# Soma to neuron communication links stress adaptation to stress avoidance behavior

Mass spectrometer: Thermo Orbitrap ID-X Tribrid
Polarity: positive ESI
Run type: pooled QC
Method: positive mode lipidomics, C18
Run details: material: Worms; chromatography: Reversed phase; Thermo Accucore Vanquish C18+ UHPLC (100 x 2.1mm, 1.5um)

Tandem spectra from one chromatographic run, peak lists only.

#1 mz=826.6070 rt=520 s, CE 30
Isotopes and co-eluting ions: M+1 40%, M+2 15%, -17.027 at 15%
146.9817 ... 7; 184.0729 ... 100; 611.5075 ... 5; 643.4734 ... 12

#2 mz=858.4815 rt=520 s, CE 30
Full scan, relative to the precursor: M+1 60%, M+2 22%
119.0852 ... 100; 184.0734 ... 45; 188.0659 ... 16; 428.2512 ... 29; 429.2520 ... 47

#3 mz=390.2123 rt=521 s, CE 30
123.0811 ... 12; 149.0229 ... 100; 167.0347 ... 15; 168.1900 ... 11

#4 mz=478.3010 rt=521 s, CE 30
57.9249 ... 28; 88.1120 ... 100; 93.0214 ... 22; 406.9803 ... 30; 441.8971 ... 29

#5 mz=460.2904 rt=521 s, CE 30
88.1121 ... 42; 159.0654 ... 100; 212.9096 ... 33; 303.7583 ... 31; 383.3119 ... 46

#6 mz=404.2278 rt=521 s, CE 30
76.0609 ... 52; 88.1120 ... 100; 345.1474 ... 56; 380.8534 ... 58

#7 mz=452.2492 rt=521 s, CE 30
57.7076 ... 65; 61.8291 ... 65; 89.0596 ... 100; 156.3638 ... 68; 159.4551 ... 64; 239.1495 ... 100

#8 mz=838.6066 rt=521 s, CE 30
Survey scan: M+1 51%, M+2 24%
184.0731 ... 100; 780.5586 ... 5

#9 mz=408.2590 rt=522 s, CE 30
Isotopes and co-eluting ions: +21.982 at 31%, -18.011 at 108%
54.9878 ... 99; 60.9032 ... 100; 61.0030 ... 85; 97.0642 ... 91; 320.9791 ... 98

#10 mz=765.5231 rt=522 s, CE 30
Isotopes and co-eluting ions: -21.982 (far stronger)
86.0969 ... 11; 114.9943 ... 8; 146.9821 ... 37; 184.0733 ... 100; 378.3579 ... 8; 581.4564 ... 9; 582.4598 ... 25; 706.4489 ... 11; 765.5281 ... 12

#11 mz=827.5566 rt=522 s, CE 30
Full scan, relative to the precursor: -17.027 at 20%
102.0548 ... 16; 142.9199 ... 6; 146.9817 ... 35; 184.0730 ... 100; 287.0911 ... 6; 327.2919 ... 26; 611.5009 ... 44; 644.4655 ... 9; 645.4827 ... 42; 769.4799 ... 10

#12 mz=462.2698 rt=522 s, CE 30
73.0463 ... 28; 91.0570 ... 15; 118.0132 ... 15; 149.0453 ... 18; 324.9838 ... 19; 341.0175 ... 49; 359.0292 ... 100; 429.0878 ... 32

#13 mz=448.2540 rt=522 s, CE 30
83.3410 ... 28; 88.1119 ... 100; 111.7206 ... 27; 139.2074 ... 30; 174.9931 ... 30; 201.9922 ... 30

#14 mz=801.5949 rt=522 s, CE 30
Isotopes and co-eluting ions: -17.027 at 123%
86.0966 ... 19; 146.9816 ... 62; 184.0734 ... 43; 258.2791 ... 4; 496.6067 ... 4; 597.4894 ... 17; 619.3386 ... 5; 619.4702 ... 100; 743.4651 ... 32

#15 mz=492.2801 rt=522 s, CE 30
102.1277 ... 100; 147.0305 ... 55; 221.9536 ... 60; 405.6932 ... 55; 417.7329 ... 61; 428.3653 ... 60

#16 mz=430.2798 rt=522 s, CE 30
88.1119 ... 94; 93.0851 ... 87; 202.0262 ... 98; 213.2724 ... 100; 410.7908 ... 83

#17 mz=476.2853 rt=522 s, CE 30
63.7399 ... 67; 75.5335 ... 73; 85.6481 ... 67; 89.5178 ... 68; 98.5752 ... 76; 102.1276 ... 100; 147.3758 ... 73; 463.6953 ... 95

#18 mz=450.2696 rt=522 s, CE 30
117.0953 ... 100; 185.5035 ... 77; 240.0046 ... 76

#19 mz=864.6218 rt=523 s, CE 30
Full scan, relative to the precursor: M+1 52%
184.0732 ... 100; 806.5732 ... 4

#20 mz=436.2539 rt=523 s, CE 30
71.0471 ... 30; 88.0100 ... 30; 149.0237 ... 100; 266.1903 ... 31; 383.7898 ... 32

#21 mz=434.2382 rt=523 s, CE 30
63.0072 ... 70; 88.1121 ... 100; 96.0404 ... 84; 215.1153 ... 73

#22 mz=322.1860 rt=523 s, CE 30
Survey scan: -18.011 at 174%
69.4086 ... 77; 72.4199 ... 79; 75.5826 ... 72; 78.2048 ... 79; 110.2850 ... 83; 169.4645 ... 100; 279.9751 ... 97

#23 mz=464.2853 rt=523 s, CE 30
53.9550 ... 54; 343.0144 ... 81; 361.0271 ... 100; 431.0850 ... 67

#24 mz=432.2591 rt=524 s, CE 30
51.0144 ... 46; 84.5577 ... 43; 88.1118 ... 100; 178.3426 ... 48; 240.7195 ... 55; 249.7957 ... 41

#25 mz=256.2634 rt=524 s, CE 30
111.0431 ... 16; 113.6140 ... 18; 115.9497 ... 19; 143.4774 ... 17; 150.3258 ... 20; 160.5996 ... 20; 195.3973 ... 19; 256.2628 ... 100

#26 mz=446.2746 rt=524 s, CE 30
73.0467 ... 74; 88.1122 ... 100; 188.0808 ... 43; 342.0152 ... 56; 359.0311 ... 57; 360.0308 ... 67

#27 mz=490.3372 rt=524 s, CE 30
54.7335 ... 94; 56.1295 ... 100; 58.6246 ... 99

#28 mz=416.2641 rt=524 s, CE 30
74.5515 ... 92; 183.2687 ... 100

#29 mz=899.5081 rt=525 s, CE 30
103.0605 ... 39; 169.8706 ... 34; 170.0754 ... 36; 184.0739 ... 100; 636.7166 ... 41

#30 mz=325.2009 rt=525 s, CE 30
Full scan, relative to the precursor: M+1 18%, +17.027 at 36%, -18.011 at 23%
61.5867 ... 75; 76.2801 ... 78; 96.9507 ... 76; 102.9673 ... 83; 111.3236 ... 100; 115.0860 ... 82; 136.5042 ... 78; 191.5273 ... 78

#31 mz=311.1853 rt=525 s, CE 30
62.0665 ... 92; 70.3382 ... 100; 183.4262 ... 96; 250.9892 ... 83

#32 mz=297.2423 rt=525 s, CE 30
50.6951 ... 100; 51.6508 ... 96; 76.6032 ... 99; 100.6715 ... 93; 103.3714 ... 98

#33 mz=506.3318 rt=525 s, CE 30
56.0251 ... 93; 84.9269 ... 86; 243.8002 ... 84; 292.1228 ... 92; 318.1100 ... 88; 340.8300 ... 94; 395.3247 ... 93; 404.3342 ... 84; 405.0336 ... 82; 472.8238 ... 100

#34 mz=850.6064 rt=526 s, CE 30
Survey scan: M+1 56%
184.0731 ... 100; 792.5490 ... 6

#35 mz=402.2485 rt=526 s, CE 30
61.9636 ... 85; 73.9345 ... 86; 87.9584 ... 96; 204.1293 ... 91; 228.2807 ... 100

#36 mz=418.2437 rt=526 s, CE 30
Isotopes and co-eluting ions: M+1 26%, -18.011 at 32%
55.4055 ... 98; 72.3222 ... 94; 102.6236 ... 98; 120.6528 ... 100

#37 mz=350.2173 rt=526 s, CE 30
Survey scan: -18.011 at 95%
57.4152 ... 86; 70.7375 ... 100; 85.5359 ... 95; 89.8440 ... 91; 101.6372 ... 85; 120.2602 ... 94; 128.0458 ... 86; 166.6306 ... 99

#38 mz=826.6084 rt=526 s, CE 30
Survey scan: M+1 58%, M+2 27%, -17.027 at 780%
143.9766 ... 5; 184.0732 ... 100; 188.7929 ... 4; 217.8076 ... 4; 225.9298 ... 4; 242.0351 ... 5; 307.3677 ... 5; 334.3427 ... 5; 757.5694 ... 5

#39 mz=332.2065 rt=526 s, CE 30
100.0256 ... 96; 148.3598 ... 100

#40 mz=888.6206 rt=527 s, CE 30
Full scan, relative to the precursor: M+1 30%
105.0464 ... 31; 125.9719 ... 24; 159.0005 ... 34; 184.0739 ... 100; 214.9604 ... 28; 312.9479 ... 26; 435.3382 ... 28; 846.1577 ... 29

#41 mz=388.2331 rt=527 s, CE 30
88.1119 ... 100; 121.9396 ... 48; 205.0140 ... 45; 224.8631 ... 48; 254.8211 ... 53

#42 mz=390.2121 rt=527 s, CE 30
57.8794 ... 17; 71.0857 ... 19; 72.5270 ... 16; 87.1698 ... 16; 133.4238 ... 15; 149.0235 ... 100; 212.7542 ... 18; 322.4359 ... 15

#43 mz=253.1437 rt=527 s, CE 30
55.0073 ... 87; 105.2874 ... 100; 107.3567 ... 96

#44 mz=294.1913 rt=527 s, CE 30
60.9522 ... 91; 80.9147 ... 86; 131.9701 ... 99; 271.2334 ... 100

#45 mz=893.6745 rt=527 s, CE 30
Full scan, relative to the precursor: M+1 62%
108.1293 ... 30; 184.0740 ... 100; 219.2254 ... 35; 332.3172 ... 34

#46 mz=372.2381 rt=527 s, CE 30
70.4551 ... 73; 79.3928 ... 71; 88.1120 ... 100; 97.4748 ... 75; 113.7884 ... 71; 165.9974 ... 82; 172.7646 ... 65; 195.1379 ... 68; 241.3173 ... 70

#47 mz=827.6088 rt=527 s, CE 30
95.0853 ... 5; 146.9816 ... 87; 184.0734 ... 45; 229.9511 ... 4; 524.3136 ... 5; 526.3290 ... 5; 611.5052 ... 6; 623.4983 ... 20; 645.4849 ... 100; 769.4744 ... 31

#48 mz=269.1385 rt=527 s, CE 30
50.6007 ... 89; 69.1047 ... 78; 69.1096 ... 79; 69.6587 ... 100; 75.4492 ... 87; 117.2627 ... 80; 119.8657 ... 75; 160.6361 ... 77; 186.0754 ... 91; 216.7162 ... 85

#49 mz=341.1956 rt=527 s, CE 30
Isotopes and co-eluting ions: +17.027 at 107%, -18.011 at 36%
125.6853 ... 100; 156.8937 ... 100; 196.2363 ... 98

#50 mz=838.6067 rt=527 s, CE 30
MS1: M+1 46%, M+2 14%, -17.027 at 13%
106.9817 ... 6; 184.0732 ... 100; 299.1207 ... 6; 509.5466 ... 8; 620.9219 ... 7; 815.9600 ... 8

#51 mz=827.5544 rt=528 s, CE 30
146.9818 ... 71; 184.0731 ... 50; 502.3322 ... 6; 526.3309 ... 7; 623.5065 ... 19; 645.4854 ... 100; 769.4741 ... 29

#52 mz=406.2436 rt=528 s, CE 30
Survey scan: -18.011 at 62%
85.0591 ... 100; 101.0332 ... 90; 126.8415 ... 97; 141.9238 ... 92

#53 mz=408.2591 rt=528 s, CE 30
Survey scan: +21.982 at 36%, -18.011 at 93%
58.3797 ... 84; 71.5092 ... 92; 74.1779 ... 93; 85.4762 ... 74; 99.6254 ... 91; 127.3462 ... 87; 162.6048 ... 89; 214.0721 ... 100; 241.6814 ... 81

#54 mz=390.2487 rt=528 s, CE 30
149.0231 ... 100; 292.0757 ... 14; 321.9695 ... 15; 357.9161 ... 15

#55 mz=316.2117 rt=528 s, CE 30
54.0649 ... 97; 102.0784 ... 93; 111.0444 ... 100; 203.1730 ... 79

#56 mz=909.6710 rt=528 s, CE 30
178.9897 ... 4; 184.0732 ... 100; 300.0148 ... 9; 301.0131 ... 7; 490.3329 ... 9; 524.3159 ... 9; 792.5590 ... 7

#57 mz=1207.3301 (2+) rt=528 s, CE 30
184.0733 ... 100; 490.3341 ... 8; 491.3341 ... 8; 631.4694 ... 15; 632.4763 ... 8; 645.4924 ... 13; 755.4580 ... 9; 814.5336 ... 10; 815.5330 ... 10; 1207.3221 ... 10

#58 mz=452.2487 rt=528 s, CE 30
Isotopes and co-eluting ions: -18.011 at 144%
54.7530 ... 84; 75.2471 ... 100; 168.3575 ... 90; 327.0271 ... 96

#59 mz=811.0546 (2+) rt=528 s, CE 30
184.0731 ... 100; 185.0764 ... 26; 186.0772 ... 20; 490.3325 ... 5; 524.3124 ... 6; 526.3282 ... 4; 631.4727 ... 6

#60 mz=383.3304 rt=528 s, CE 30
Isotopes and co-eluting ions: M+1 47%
96.9948 ... 31; 97.8861 ... 29; 108.1347 ... 27; 383.3311 ... 100

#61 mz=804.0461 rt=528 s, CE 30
86.0960 ... 9; 146.9812 ... 10; 184.0731 ... 100; 620.4735 ... 7; 631.4694 ... 8; 632.4717 ... 4

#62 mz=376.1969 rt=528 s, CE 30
61.9817 ... 91; 72.9716 ... 100; 113.0589 ... 88; 263.9128 ... 92

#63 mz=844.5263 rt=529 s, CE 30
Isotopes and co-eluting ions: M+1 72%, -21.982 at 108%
162.9554 ... 95; 184.0732 ... 100; 626.8768 ... 52; 689.4145 ... 53; 785.4435 ... 69

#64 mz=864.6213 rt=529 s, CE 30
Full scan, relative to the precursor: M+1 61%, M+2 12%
124.9988 ... 4; 184.0730 ... 100; 806.5670 ... 5

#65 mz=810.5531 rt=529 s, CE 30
86.0963 ... 8; 146.9816 ... 5; 184.0731 ... 100; 185.0767 ... 29; 186.0779 ... 25; 187.0809 ... 5; 631.4722 ... 5

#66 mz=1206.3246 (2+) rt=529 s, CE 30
184.0731 ... 100; 524.3148 ... 10; 525.3161 ... 7; 631.4722 ... 21; 632.4729 ... 10; 645.4836 ... 9; 751.9965 ... 7; 755.4582 ... 10; 814.5330 ... 24; 828.5468 ... 8

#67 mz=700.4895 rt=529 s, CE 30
74.0643 ... 13; 95.0853 ... 16; 95.9134 ... 13; 109.1011 ... 14; 123.9796 ... 15; 135.1183 ... 14; 323.0988 ... 14; 407.4049 ... 14; 559.4730 ... 100

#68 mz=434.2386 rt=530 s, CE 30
88.1117 ... 100; 130.0504 ... 82; 218.9969 ... 85; 275.1756 ... 79

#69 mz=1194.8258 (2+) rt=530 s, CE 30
184.0727 ... 100; 255.5785 ... 22; 259.9978 ... 19; 302.9020 ... 19; 316.0478 ... 18

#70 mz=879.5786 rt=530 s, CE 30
91.8530 ... 26; 128.6806 ... 24; 184.0736 ... 100; 212.5292 ... 25; 297.9415 ... 33

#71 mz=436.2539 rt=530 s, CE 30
64.7057 ... 100; 104.4045 ... 81; 149.0230 ... 86; 192.8251 ... 87; 355.6058 ... 87; 403.3896 ... 80

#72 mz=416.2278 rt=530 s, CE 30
51.7401 ... 28; 96.3760 ... 31; 239.0879 ... 29; 341.1797 ... 100; 342.1806 ... 31

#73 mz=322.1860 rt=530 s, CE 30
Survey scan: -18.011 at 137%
53.1474 ... 87; 54.5326 ... 89; 56.0247 ... 90; 136.0746 ... 100; 264.6550 ... 85

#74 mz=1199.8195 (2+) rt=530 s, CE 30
184.0732 ... 100; 490.3307 ... 7; 524.3140 ... 15; 631.4713 ... 24; 632.4707 ... 14; 755.4628 ... 18; 756.4711 ... 10; 792.5583 ... 11; 814.5337 ... 25; 815.5370 ... 11

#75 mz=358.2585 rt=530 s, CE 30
72.4412 ... 100; 76.7306 ... 82; 128.6150 ... 97; 184.3065 ... 81; 253.0411 ... 87; 293.3441 ... 78

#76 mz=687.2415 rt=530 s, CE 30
123.1172 ... 100; 172.0021 ... 87; 236.2065 ... 66; 325.7240 ... 92; 506.1433 ... 82

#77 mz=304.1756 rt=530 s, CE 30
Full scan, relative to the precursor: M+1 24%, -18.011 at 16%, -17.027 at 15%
111.9451 ... 100; 147.9913 ... 83; 220.8094 ... 84; 220.8389 ... 90; 276.8672 ... 92; 294.3188 ... 84

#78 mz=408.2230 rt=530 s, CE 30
58.4134 ... 78; 67.3153 ... 84; 74.7495 ... 86; 200.2327 ... 100; 273.5289 ... 81; 326.0366 ... 87

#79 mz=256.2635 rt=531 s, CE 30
77.0998 ... 16; 81.0538 ... 15; 150.8823 ... 22; 256.2629 ... 100

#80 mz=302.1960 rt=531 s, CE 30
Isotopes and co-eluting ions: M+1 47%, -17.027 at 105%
61.4604 ... 99; 65.5274 ... 79; 263.7482 ... 100

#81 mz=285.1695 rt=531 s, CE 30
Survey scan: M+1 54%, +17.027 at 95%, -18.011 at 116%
63.4411 ... 92; 69.5588 ... 87; 74.6015 ... 92; 145.9583 ... 100; 170.4518 ... 98; 190.2182 ... 95

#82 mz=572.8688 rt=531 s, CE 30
61.7842 ... 94; 72.6825 ... 98; 114.3972 ... 100; 147.9807 ... 82; 150.2892 ... 98; 187.9628 ... 100

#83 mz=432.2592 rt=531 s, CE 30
65.9735 ... 98; 99.7071 ... 96; 162.4510 ... 97; 400.5150 ... 100

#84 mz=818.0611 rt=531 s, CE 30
184.0732 ... 100

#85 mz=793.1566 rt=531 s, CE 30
184.0733 ... 100; 185.0764 ... 4

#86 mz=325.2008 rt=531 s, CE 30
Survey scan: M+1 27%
57.0427 ... 84; 58.0623 ... 100; 67.0564 ... 94; 111.0360 ... 83; 111.8737 ... 90; 133.0126 ... 97; 164.8970 ... 85; 166.1336 ... 85; 183.0887 ... 90; 283.9460 ... 86

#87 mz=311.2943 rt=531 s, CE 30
51.0229 ... 100; 93.2553 ... 92; 110.6897 ... 87; 127.7016 ... 100; 284.1913 ... 92

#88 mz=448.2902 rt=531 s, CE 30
54.7452 ... 83; 113.8345 ... 97; 320.9588 ... 89; 408.7567 ... 100; 416.4491 ... 92

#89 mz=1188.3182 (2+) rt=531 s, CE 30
184.0731 ... 100; 184.8805 ... 12; 215.7831 ... 13; 631.4703 ... 17; 814.5462 ... 15; 815.5387 ... 18; 1613.7671 ... 14

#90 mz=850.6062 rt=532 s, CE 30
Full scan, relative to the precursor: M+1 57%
184.0732 ... 100; 792.5508 ... 6

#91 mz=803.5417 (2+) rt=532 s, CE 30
184.0730 ... 100; 524.3156 ... 9; 620.4744 ... 9; 631.4664 ... 21; 632.4731 ... 7; 744.4722 ... 5; 755.4575 ... 12; 756.4632 ... 5; 792.5545 ... 6; 814.5396 ... 12

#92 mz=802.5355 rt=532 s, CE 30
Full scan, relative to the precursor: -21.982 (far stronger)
86.0964 ... 30; 146.9817 ... 72; 184.0733 ... 100; 619.4706 ... 90; 631.4670 ... 17; 643.0098 ... 11; 743.4717 ... 26; 802.5362 ... 15

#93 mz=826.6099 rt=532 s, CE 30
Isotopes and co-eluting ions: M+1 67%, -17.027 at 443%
91.8936 ... 5; 108.1039 ... 5; 184.0732 ... 100; 265.0275 ... 5; 304.9575 ... 5; 462.1456 ... 6

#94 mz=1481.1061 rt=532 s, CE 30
184.0731 ... 100; 185.0770 ... 6

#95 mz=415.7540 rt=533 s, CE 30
107.0375 ... 29; 119.0854 ... 52; 136.8667 ... 24; 341.1783 ... 100

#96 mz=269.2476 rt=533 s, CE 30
55.6810 ... 86; 61.9004 ... 100; 77.9993 ... 86; 106.8025 ... 87; 191.1844 ... 76

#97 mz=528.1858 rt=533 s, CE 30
74.2869 ... 92; 168.4343 ... 100

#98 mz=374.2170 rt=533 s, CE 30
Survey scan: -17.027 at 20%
53.4088 ... 84; 54.7247 ... 91; 95.5306 ... 91; 126.5123 ... 100; 254.9357 ... 90

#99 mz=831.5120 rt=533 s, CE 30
184.0732 ... 100; 185.0766 ... 10

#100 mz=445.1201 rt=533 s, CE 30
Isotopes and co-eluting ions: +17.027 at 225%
61.9252 ... 40; 73.0469 ... 58; 341.0248 ... 43; 359.0298 ... 100

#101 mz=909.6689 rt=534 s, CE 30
184.0731 ... 100; 300.0147 ... 9; 301.0143 ... 10; 490.3273 ... 6; 524.3132 ... 9; 792.5555 ... 4

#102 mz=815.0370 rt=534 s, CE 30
86.0963 ... 24; 146.9816 ... 71; 184.0732 ... 8; 325.2734 ... 8; 487.2228 ... 5; 609.4874 ... 11; 631.4694 ... 100; 632.4728 ... 49; 755.4620 ... 29; 756.4646 ... 14

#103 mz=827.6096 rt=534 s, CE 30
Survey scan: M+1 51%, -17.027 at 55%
146.9816 ... 38; 184.0730 ... 100; 185.0766 ... 7; 228.2428 ... 6; 325.3395 ... 6; 623.5052 ... 12; 645.4804 ... 48; 769.4766 ... 17

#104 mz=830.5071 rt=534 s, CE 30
184.0734 ... 100

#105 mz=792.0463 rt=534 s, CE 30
184.0733 ... 100

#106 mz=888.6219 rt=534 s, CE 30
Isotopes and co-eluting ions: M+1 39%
102.5526 ... 5; 113.9413 ... 5; 171.4633 ... 5; 184.0732 ... 100

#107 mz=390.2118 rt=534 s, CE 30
51.6273 ... 11; 56.8563 ... 10; 71.0857 ... 18; 149.0232 ... 100; 223.4969 ... 12; 285.2395 ... 13; 305.6229 ... 11

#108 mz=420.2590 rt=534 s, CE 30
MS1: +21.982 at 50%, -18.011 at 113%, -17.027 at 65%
81.0023 ... 81; 119.9945 ... 89; 150.8984 ... 100; 405.8570 ... 99

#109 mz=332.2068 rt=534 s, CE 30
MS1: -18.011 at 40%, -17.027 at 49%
51.3489 ... 99; 77.9044 ... 92; 82.7126 ... 79; 124.5127 ... 86; 143.2760 ... 95; 169.0854 ... 98; 190.4492 ... 84; 194.4929 ... 100; 205.0384 ... 86; 273.4087 ... 87

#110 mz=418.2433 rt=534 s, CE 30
63.2630 ... 100; 121.6487 ... 96; 150.4063 ... 96; 390.3044 ... 80

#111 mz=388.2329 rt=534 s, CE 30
74.7214 ... 68; 88.1121 ... 100; 127.9674 ... 62; 362.9135 ... 80

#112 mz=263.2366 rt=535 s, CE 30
59.0561 ... 95; 91.5078 ... 86; 95.3565 ... 89; 114.9071 ... 100; 148.4037 ... 100; 156.7190 ... 87; 162.1357 ... 84; 163.6644 ... 89

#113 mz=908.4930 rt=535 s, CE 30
98.0128 ... 30; 113.9445 ... 37; 184.0732 ... 66; 204.8870 ... 36; 300.0140 ... 99; 445.1875 ... 33; 490.3320 ... 34; 524.3177 ... 100; 603.6454 ... 38; 726.0410 ... 37

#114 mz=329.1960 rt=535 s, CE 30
51.2125 ... 89; 51.6010 ... 86; 85.5106 ... 92; 99.6867 ... 84; 100.7281 ... 87; 101.5068 ... 85; 109.3405 ... 91; 120.0915 ... 80; 170.3968 ... 100; 286.4885 ... 97

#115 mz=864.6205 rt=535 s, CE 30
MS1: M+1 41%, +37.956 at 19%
138.1777 ... 5; 184.0731 ... 100; 246.1925 ... 6; 405.0548 ... 5; 729.0241 ... 6

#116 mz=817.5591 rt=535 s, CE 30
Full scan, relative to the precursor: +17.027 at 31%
86.0963 ... 4; 184.0731 ... 100

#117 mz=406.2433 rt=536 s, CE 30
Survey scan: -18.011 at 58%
50.5844 ... 81; 67.9183 ... 92; 84.2427 ... 99; 120.8116 ... 100; 175.2530 ... 96; 196.3522 ... 90

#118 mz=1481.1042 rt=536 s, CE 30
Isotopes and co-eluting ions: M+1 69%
184.0731 ... 100; 185.0767 ... 5; 753.5096 ... 5
